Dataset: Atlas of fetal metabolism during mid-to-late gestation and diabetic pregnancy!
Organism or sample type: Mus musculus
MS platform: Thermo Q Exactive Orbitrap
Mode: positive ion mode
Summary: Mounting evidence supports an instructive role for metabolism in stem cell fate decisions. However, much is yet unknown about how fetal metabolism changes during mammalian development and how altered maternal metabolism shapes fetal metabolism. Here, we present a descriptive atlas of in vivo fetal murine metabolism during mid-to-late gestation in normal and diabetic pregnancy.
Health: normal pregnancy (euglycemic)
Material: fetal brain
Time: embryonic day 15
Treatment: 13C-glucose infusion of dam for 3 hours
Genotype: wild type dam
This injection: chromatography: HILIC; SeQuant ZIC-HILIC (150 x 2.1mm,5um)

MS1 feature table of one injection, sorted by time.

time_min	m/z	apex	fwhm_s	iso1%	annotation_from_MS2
1.51	834.599	2.6e6	23	46
1.51	804.553	2.1e6	23	52
1.51	728.522	2.0e6	23	47
1.51	502.316	1.9e6	26	37
1.51	754.537	1.8e6	26	48
1.51	84.285	1.3e6	23	-
1.51	836.613	1.2e6	20	48
1.51	86.951	1.1e6	20	-
1.51	376.342	8.3e5	35	-
1.51	81.170	7.0e5	20	-
1.51	794.604	6.8e5	20	53
1.51	300.198	6.7e5	20	46
1.51	830.568	6.3e5	23	48
1.51	84.396	5.9e5	23	-
1.51	790.537	5.6e5	23	70
1.51	744.589	5.3e5	17	50
1.51	87.063	5.1e5	20	-
1.51	89.618	4.8e5	21	-
1.51	750.540	4.7e5	17	45
1.51	746.567	4.7e5	23	36
1.51	740.522	4.6e5	26	49
1.51	89.842	4.6e5	23	-
1.51	351.243	3.9e5	11	53
1.51	485.289	3.9e5	17	33
1.51	792.588	3.5e5	17	55
1.51	739.577	3.4e5	20	51
1.51	359.315	3.3e5	35	-
1.51	81.617	3.1e5	23	-
1.51	744.553	3.1e5	21	46
1.51	90.066	2.9e5	23	-
1.51	482.405	2.9e5	23	-
1.51	81.282	2.7e5	23	-
1.51	256.850	2.6e5	20	-
1.51	78.391	2.5e5	20	-
1.51	89.953	2.4e5	17	-
1.51	716.521	2.4e5	32	-
1.51	86.727	2.2e5	23	-
1.51	762.505	2.2e5	17	-
1.51	733.082	2.2e5	11	-
1.51	860.613	2.1e5	17	52
1.51	818.605	2.1e5	26	-
1.56	760.583	3.7e7	26	47	PC 34:1, C42H82NO8P [M+H]+
1.56	704.522	1.0e7	23	43	PC 30:1, C38H74NO8P [M+H]+
1.56	706.537	8.7e6	23	41
1.56	786.600	8.2e6	26	50	PC 36:2, C44H84NO8P [M+H]+
1.56	768.567	3.4e6	17	53
1.56	468.191	3.3e6	23	19
1.56	81.394	3.2e6	20	-
1.56	84.509	2.1e6	17	-
1.56	451.164	1.9e6	17	23
1.56	678.506	1.8e6	26	44
1.56	84.620	9.5e5	23	-
1.56	310.310	9.4e5	29	24
1.56	338.341	9.2e5	26	22
1.56	778.537	9.0e5	20	48
1.56	282.156	8.3e5	26	-
1.56	702.506	7.1e5	23	44
1.56	718.573	6.6e5	26	36
1.56	466.175	6.5e5	23	25
1.56	384.772	5.9e5	23	50
1.56	718.537	5.7e5	17	40
1.56	78.280	5.7e5	20	-
1.56	746.604	5.6e5	29	50
1.56	279.159	5.0e5	26	-
1.56	78.504	4.6e5	20	-
1.56	87.399	4.5e5	20	-
1.56	918.576	4.0e5	20	63
1.56	792.552	4.0e5	29	58
1.56	724.527	3.8e5	26	50
1.56	304.248	3.5e5	26	-
1.56	350.326	3.5e5	23	-
1.56	726.505	3.1e5	23	45
1.56	378.248	3.1e5	20	-
1.56	348.310	3.0e5	32	-
1.56	408.368	3.0e5	23	-
1.56	450.378	2.7e5	26	-
1.56	452.321	2.6e5	23	-
1.56	444.331	2.5e5	23	-
1.56	532.384	2.4e5	23	-
1.56	488.358	2.4e5	20	-
1.56	391.284	2.3e5	23	-
1.56	84.732	2.3e5	26	-
1.56	526.431	2.2e5	20	-
1.56	312.325	2.2e5	26	-
1.56	452.394	2.2e5	20	-
1.56	85.396	2.1e5	14	-
1.56	87.175	2.1e5	20	-
1.60	282.279	1.8e8	29	19
1.60	280.263	4.4e7	26	19
1.60	563.550	3.8e7	20	41
1.60	299.305	1.1e7	29	20	C18H39N2O+
1.60	561.535	8.9e6	20	37
1.60	297.290	6.0e6	29	19
1.60	263.237	1.6e6	26	23
1.60	243.183	1.2e6	23	29
1.60	559.519	1.0e6	23	41
1.60	327.336	9.2e5	35	21
1.60	265.252	8.9e5	26	21
1.60	535.519	8.6e5	20	29
1.60	325.321	4.4e5	26	-
1.60	703.574	4.2e5	26	34
1.60	342.311	3.4e5	35	-
1.60	394.352	3.3e5	26	-
1.60	766.554	3.3e5	20	55
1.60	619.613	3.2e5	23	60
1.60	438.378	3.2e5	23	-
1.60	70.569	3.0e5	29	-
1.60	271.226	3.0e5	17	-
1.60	390.321	2.7e5	20	-
1.60	364.342	2.6e5	32	-
1.60	199.169	2.6e5	23	-
1.60	347.290	2.5e5	29	-
1.60	149.023	2.4e5	35	-
1.60	855.572	2.4e5	26	-
1.60	301.321	2.2e5	29	-
1.65	256.263	1.1e7	26	19
1.65	404.206	7.3e6	23	23
1.65	537.535	6.1e6	20	39	C34H69N2O2+
1.65	284.294	5.3e6	29	22
1.65	404.219	3.8e6	23	20
1.65	387.192	3.2e6	23	20
1.65	387.180	2.2e6	23	21
1.65	282.226	1.1e6	35	22
1.65	282.327	9.8e5	15	20
1.65	668.464	5.5e5	20	40
1.65	282.409	5.1e5	20	-
1.65	170.117	3.8e5	29	-
1.65	293.190	3.6e5	20	-
1.65	282.343	3.3e5	26	-
1.65	400.305	2.9e5	17	-
1.65	280.211	2.6e5	26	-
1.65	236.113	2.4e5	18	-
1.65	288.253	2.3e5	23	-
1.65	209.190	2.2e5	20	-
1.65	245.226	2.2e5	29	-
1.71	316.284	4.0e6	24	20	C18H38NO3+
1.71	278.248	1.9e6	23	21
1.71	298.274	1.5e6	26	26
1.71	228.232	1.1e6	24	16
1.71	316.320	1.0e6	23	19
1.71	219.187	7.2e5	18	14
1.71	509.504	5.2e5	20	36
1.71	283.117	4.0e5	20	-
1.71	591.582	3.6e5	23	46
1.71	436.196	3.6e5	21	-
1.71	282.216	3.2e5	23	-
1.71	511.519	3.0e5	24	54
1.71	247.242	2.6e5	26	-
1.71	308.222	2.5e5	18	-
1.71	282.304	2.4e5	24	-
1.71	481.472	2.4e5	18	-
1.71	282.249	2.3e5	23	-
1.76	288.289	3.7e6	27	18
1.76	314.268	2.2e6	21	18
1.76	296.258	2.2e6	24	19
1.76	524.371	1.9e6	27	35	LPC 18:0, C26H54NO7P [M+H]+
1.76	200.201	6.9e5	21	-
1.76	419.169	6.4e5	21	27
1.76	400.342	6.3e5	21	33
1.76	292.227	5.9e5	24	24
1.76	310.237	5.3e5	21	20
1.76	420.201	5.2e5	24	27
1.76	328.248	5.2e5	21	-
1.76	292.240	3.9e5	21	-
1.76	198.185	3.6e5	26	-
1.76	539.549	3.1e5	24	-
1.76	426.357	2.9e5	21	-
1.76	526.292	2.8e5	21	-
1.76	307.237	2.8e5	18	-
1.76	403.175	2.5e5	20	-
1.76	300.289	2.4e5	27	-
1.76	172.169	2.4e5	18	-
1.76	313.321	2.4e5	61	-
1.76	280.313	2.3e5	32	-
1.76	228.196	2.2e5	35	-
1.76	502.293	2.1e5	21	-
1.80	258.279	7.2e6	21	18
1.80	496.339	6.4e6	21	26	LPC 16:0, C24H50NO7P [M+H]+
1.80	163.133	2.8e6	15	-
1.80	294.242	1.3e6	21	20
1.80	522.355	9.8e5	24	29
1.80	180.159	9.2e5	15	-
1.80	312.253	8.8e5	24	19
1.80	282.266	6.1e5	21	-
1.80	186.149	5.9e5	15	-
1.80	276.232	4.3e5	21	-
1.80	330.263	3.6e5	21	-
1.80	482.323	3.4e5	24	-
1.80	454.292	2.8e5	21	-
1.80	282.311	2.5e5	23	-
1.80	520.339	2.5e5	21	-
1.80	544.339	2.5e5	24	42
1.85	230.248	1.6e7	18	15
1.85	282.401	6.1e5	21	-
1.85	212.164	5.1e5	18	-
1.85	494.324	4.2e5	24	-
1.85	264.209	4.0e5	18	-
1.85	468.308	3.6e5	18	-
1.85	244.191	3.0e5	12	-
1.85	372.310	2.6e5	18	-
1.85	155.106	2.3e5	32	-
1.90	241.191	5.0e6	12	12
1.90	172.133	2.2e6	18	9
1.90	135.102	2.1e6	9	-
1.90	229.191	1.6e6	15	12
1.90	152.128	4.9e5	18	-
1.90	170.154	4.5e5	15	-
1.90	344.227	4.0e5	12	-
1.90	188.165	3.0e5	12	-
1.90	292.212	2.9e5	12	-
1.90	224.164	2.1e5	12	-
1.95	190.144	1.3e6	12	-
1.95	215.175	6.6e5	12	-
1.95	282.231	3.8e5	24	-
1.95	185.117	2.6e5	15	-
2.00	192.159	4.9e8	12	10	Triisopropanolamine, C9H21NO3 [M+H]+
2.00	201.159	4.5e7	9	11
2.00	174.149	6.6e6	15	9
2.00	184.133	3.0e6	12	-	C10H18NO2+
2.00	256.130	2.5e6	15	-
2.00	88.075	1.7e6	15	-
2.00	156.138	1.0e6	15	-
2.00	218.156	8.8e5	9	-
2.00	239.148	6.5e5	9	-
2.00	302.196	6.5e5	9	-
2.00	238.120	3.7e5	18	-
2.00	167.106	2.5e5	15	-
2.00	236.166	2.1e5	9	-
2.05	247.166	1.4e6	12	-
2.05	192.151	7.8e5	25	-
2.05	200.145	5.9e5	19	-
2.05	204.123	4.3e5	19	-	C9H18NO4+
2.05	202.144	3.4e5	22	-
2.05	310.222	3.1e5	16	-
2.05	192.144	2.2e5	16	-
2.10	187.144	1.3e6	19	-
2.10	114.092	3.4e5	28	-
2.16	190.107	3.9e5	232	12	C8H16NO4+
2.16	385.342	2.9e5	58	23
2.16	146.117	2.5e5	22	-	C7H16NO2+
2.21	198.052	3.2e6	19	5
2.21	181.026	2.0e6	19	5
2.21	192.069	3.8e5	45	-
2.27	222.052	3.2e5	26	-
2.32	188.128	2.7e5	55	13
2.32	208.154	2.5e5	35	-
2.37	298.096	2.6e6	32	12	5'-methylthioadenosine, C11H15N5O3S [M+H]+
2.37	192.128	3.1e5	16	-
2.59	123.055	7.0e6	26	6	C6H6N2O [M+H]+
2.59	202.180	3.6e5	48	12
2.64	144.982	3.1e5	39	-
2.69	153.066	2.0e6	32	7	C7H8N2O2 [M+H]+
2.69	148.043	5.9e5	39	6
2.75	250.093	2.4e5	32	13
2.85	146.027	2.3e6	42	6	C5H8NO2S+
2.85	234.077	7.5e5	189	8
3.01	232.154	2.0e6	48	21	C11H22NO4+
3.01	168.065	3.0e5	32	-
3.07	234.161	7.8e5	48	14
3.49	220.118	2.0e7	45	10	pantothenic acid, C9H17NO5 [M+H]+
3.49	242.100	1.7e6	35	9	pantothenic acid, C9H17NO5 [M+Na]+
3.49	134.027	7.9e5	35	5
3.49	268.104	6.0e5	35	12	C10H14N5O4+
3.54	258.108	3.6e5	35	11
3.54	220.113	3.4e5	35	21
3.54	323.181	3.4e5	41	13
3.54	202.107	3.0e5	48	9
3.71	136.062	1.7e6	29	6
3.71	218.138	6.0e5	45	-
3.71	219.142	2.3e5	42	-
3.76	192.086	2.5e5	39	17
3.76	146.081	2.1e5	42	-
3.87	114.066	5.1e6	32	4
3.87	132.066	9.9e5	45	7	C5H10NO3+
3.92	158.117	1.6e6	35	9
3.92	166.073	5.2e5	38	9
3.92	241.154	3.4e5	121	-
3.92	114.055	3.0e5	41	-
3.97	166.142	3.3e5	19	10
3.97	141.066	2.3e5	38	-
4.03	166.086	3.1e7	25	10	C9H11NO2 [M+H]+
4.03	120.081	3.5e6	25	9	C8H10N+
4.03	377.173	5.1e5	22	17
4.03	226.082	4.0e5	32	11
4.03	331.164	2.5e5	22	29
4.08	298.114	3.3e5	42	14
4.08	166.062	3.1e5	19	9
4.08	166.028	2.5e5	19	10
4.08	166.107	2.1e5	16	11
4.19	154.107	5.3e5	26	5
4.24	137.081	1.6e6	26	5
4.24	88.076	1.3e6	16	4
4.24	302.124	9.0e5	19	15
4.29	262.164	2.8e5	42	12
4.35	86.097	7.9e5	9	-
4.35	240.109	4.3e5	36	10
4.40	137.046	9.0e6	26	6
4.40	132.084	3.5e5	29	8
4.40	132.117	2.1e5	23	-
4.46	144.102	3.5e6	32	7	C7H14NO2+
4.46	268.140	2.9e6	29	13
4.46	118.087	8.2e5	23	-
4.46	228.097	4.6e5	32	14
4.46	343.189	4.1e5	57	15
4.46	217.068	4.1e5	29	7
4.51	132.102	4.0e7	42	7
4.51	209.092	1.8e6	26	11	Kynurenine, C10H12N2O3 [M+H]+
4.51	159.028	4.6e5	32	6
4.56	162.076	1.7e6	29	19	Glutamic acid gamma methyl ester, C6H11NO4 [M+H]+
4.56	204.046	3.6e5	26	14
4.56	370.233	2.4e5	42	-
4.62	204.123	4.3e7	32	15	C9H18NO4+
4.62	121.072	4.3e6	29	8
4.62	241.079	2.3e5	29	23
4.67	219.097	6.5e5	36	24
4.67	118.100	2.7e5	13	12
4.72	86.097	1.5e6	32	6
4.72	132.119	4.6e5	26	7
4.72	204.155	3.6e5	29	15
4.72	192.159	2.7e5	16	-
4.72	132.097	2.5e5	45	-
4.78	104.071	8.1e5	19	-
4.78	118.100	5.8e5	32	6
4.78	118.052	4.8e5	26	7
4.78	204.092	3.3e5	35	-
4.78	118.081	3.0e5	16	-
4.78	118.070	2.1e5	28	17
4.83	286.096	3.3e5	16	14
4.83	132.141	2.8e5	45	8
4.83	132.121	2.1e5	22	15
4.88	118.086	5.8e7	28	0
4.88	119.090	3.1e6	28	2
4.88	248.149	1.6e6	31	19	CAR 4:0;O, C11H21NO5 [M+H]+
4.88	150.038	2.4e5	13	-
4.94	150.058	2.6e7	28	0	Methionine, C5H11NO2S [M+H]+
4.94	133.032	1.8e6	28	6
4.94	151.061	1.7e6	28	2
4.94	189.087	7.0e5	32	10
4.94	269.087	3.3e5	32	14
4.94	104.053	3.1e5	25	8
4.99	361.145	3.0e5	31	15
5.04	227.079	6.2e5	19	12
5.04	243.053	2.3e5	19	16
5.10	205.097	9.2e6	25	12	C11H13N2O2+
5.10	188.070	3.6e6	25	12
5.10	148.060	8.0e5	25	7
5.10	409.186	6.2e5	19	21
5.10	146.060	2.6e5	25	12
5.15	416.184	4.0e5	28	19
5.20	138.055	4.2e6	28	8
5.20	134.117	2.9e6	28	6
5.25	315.158	2.7e5	37	14
5.30	405.141	8.5e5	19	16
5.30	350.103	5.3e5	19	11
5.30	332.146	5.2e5	19	11
5.30	157.061	4.0e5	21	6
5.35	201.052	5.5e6	22	5
5.35	223.034	9.0e5	31	5
5.35	423.078	4.4e5	22	11
5.35	304.115	4.1e5	22	10
5.35	401.096	3.6e5	18	11
5.35	218.078	3.2e5	22	-
5.35	455.180	3.0e5	25	19
5.35	434.121	2.8e5	28	14
5.40	244.092	4.6e6	28	10
5.40	112.051	1.3e6	28	5
5.40	148.097	1.3e6	25	7
5.40	487.177	8.7e5	25	20
5.40	444.137	6.4e5	18	16
5.40	194.048	3.0e5	28	12
5.45	318.131	1.9e6	19	10
5.45	104.071	1.8e6	56	5
5.50	330.130	8.2e5	19	13
5.50	282.119	6.0e5	22	11
5.50	175.071	4.3e5	22	9
5.56	130.086	1.3e7	12	8	C6H12NO2+
5.56	329.173	4.1e5	22	11
5.61	72.081	9.9e5	22	5
5.61	341.173	5.0e5	22	13
5.61	118.120	3.0e5	16	6
5.66	152.056	5.8e5	22	-
5.66	118.084	3.4e5	19	-
5.66	118.082	2.3e5	22	-
5.71	118.121	2.5e5	28	7
5.71	316.115	2.2e5	19	-
5.77	116.071	1.2e8	10	16
5.82	170.092	5.5e6	37	7	3-methylhistidine, C7H11N3O2 [M+H]+
5.82	116.064	4.5e5	28	-
5.87	116.067	5.0e6	13	8
5.87	116.037	2.4e6	25	8
5.87	116.067	1.9e6	37	6
5.87	116.057	1.3e6	16	-
5.87	116.065	1.0e6	28	10
5.87	189.123	3.9e5	25	13
5.87	173.092	2.6e5	31	-
5.92	118.077	1.2e7	22	1
5.92	231.133	5.1e6	25	17	C10H19N2O4+
5.92	116.074	2.9e6	19	-
5.92	116.105	1.6e6	16	9
5.92	116.085	1.6e6	16	9
